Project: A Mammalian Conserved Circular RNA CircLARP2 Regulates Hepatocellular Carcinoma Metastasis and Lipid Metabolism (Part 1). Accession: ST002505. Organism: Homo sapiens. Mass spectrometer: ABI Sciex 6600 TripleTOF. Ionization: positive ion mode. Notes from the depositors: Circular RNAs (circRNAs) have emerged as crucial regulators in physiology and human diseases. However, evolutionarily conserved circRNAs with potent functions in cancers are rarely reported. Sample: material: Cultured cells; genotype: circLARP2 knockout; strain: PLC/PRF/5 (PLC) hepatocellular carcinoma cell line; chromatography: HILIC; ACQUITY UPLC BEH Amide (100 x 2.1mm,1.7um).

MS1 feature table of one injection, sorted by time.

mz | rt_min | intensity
249.259 | 0.72 | 3.8e3
312.322 | 0.72 | 3.5e3
455.329 | 0.72 | 3.4e3
435.388 | 0.72 | 3.3e3
175.149 | 0.72 | 2.6e3
473.314 | 0.72 | 2.5e3
459.279 | 0.72 | 2.4e3
427.297 | 0.72 | 2.3e3
244.188 | 0.73 | 3.1e3
229.198 | 0.73 | 2.4e3
476.301 | 0.74 | 7.1e3
300.286 | 0.74 | 7.0e3
564.354 | 0.74 | 4.2e3
134.062 | 0.74 | 4.0e3
314.340 | 0.74 | 2.5e3
536.165 | 0.74 | 2.4e3
281.194 | 0.75 | 1.1e4
107.048 | 0.75 | 7.9e3
244.193 | 0.75 | 2.6e3
135.085 | 0.75 | 2.5e3
88.075 | 0.75 | 2.4e3
130.065 | 0.77 | 1.7e4
196.096 | 0.77 | 1.6e4
179.069 | 0.77 | 1.0e4
136.074 | 0.77 | 8.7e3
137.058 | 0.77 | 6.6e3
747.567 | 0.77 | 4.3e3
312.326 | 0.77 | 3.4e3
389.256 | 0.77 | 3.0e3
245.135 | 0.78 | 3.2e3
172.094 | 0.78 | 2.7e3
139.112 | 0.78 | 2.5e3
298.274 | 0.78 | 2.5e3
102.055 | 0.79 | 2.0e4
74.023 | 0.79 | 2.9e3
372.225 | 0.79 | 2.8e3
476.306 | 0.80 | 4.8e3
171.137 | 0.81 | 6.2e3
257.220 | 0.81 | 4.4e3
724.517 | 0.81 | 2.9e3
433.283 | 0.81 | 2.5e3
745.551 | 0.81 | 2.4e3
332.342 | 0.82 | 9.6e3
104.069 | 0.82 | 5.3e3
718.570 | 0.82 | 5.0e3
74.059 | 0.83 | 1.6e4
267.178 | 0.83 | 7.7e3
734.553 | 0.83 | 5.6e3
315.108 | 0.83 | 4.9e3
398.430 | 0.83 | 2.9e3
207.123 | 0.83 | 2.7e3
372.345 | 0.83 | 2.4e3
329.318 | 0.83 | 2.4e3
360.320 | 0.83 | 2.3e3
175.085 | 0.84 | 9.8e3
233.172 | 0.84 | 6.0e3
158.058 | 0.84 | 4.1e3
84.043 | 0.84 | 3.7e3
390.354 | 0.84 | 3.5e3
231.122 | 0.84 | 3.4e3
241.191 | 0.84 | 2.9e3
209.137 | 0.86 | 5.3e3
375.365 | 0.86 | 4.5e3
231.118 | 0.86 | 3.5e3
157.077 | 0.86 | 3.3e3
142.121 | 0.86 | 3.0e3
216.196 | 0.86 | 2.7e3
286.309 | 0.87 | 1.1e4
86.059 | 0.87 | 6.1e3
311.231 | 0.87 | 5.0e3
132.043 | 0.87 | 4.7e3
221.091 | 0.87 | 3.5e3
306.262 | 0.87 | 2.8e3
344.312 | 0.87 | 2.5e3
267.129 | 0.87 | 2.3e3
263.239 | 0.88 | 3.3e3
150.054 | 0.89 | 9.0e3
339.285 | 0.89 | 8.4e3
390.359 | 0.89 | 4.3e3
279.160 | 0.89 | 3.8e3
184.096 | 0.89 | 2.5e3
202.083 | 0.89 | 2.5e3
321.312 | 0.89 | 2.3e3
90.054 | 0.90 | 6.1e3
415.334 | 0.90 | 2.4e3
356.067 | 0.91 | 1.1e4
160.043 | 0.91 | 4.0e3
284.330 | 0.91 | 2.4e3
63.997 | 0.92 | 9.1e3
262.239 | 0.92 | 8.3e3
72.044 | 0.92 | 3.0e3
125.070 | 0.92 | 2.9e3
314.337 | 0.92 | 2.3e3
253.163 | 0.95 | 5.3e3
231.096 | 0.95 | 5.1e3
357.058 | 0.95 | 4.4e3
772.579 | 0.96 | 4.0e3
158.081 | 0.96 | 4.0e3
321.129 | 0.96 | 3.2e3
785.588 | 0.96 | 2.7e3
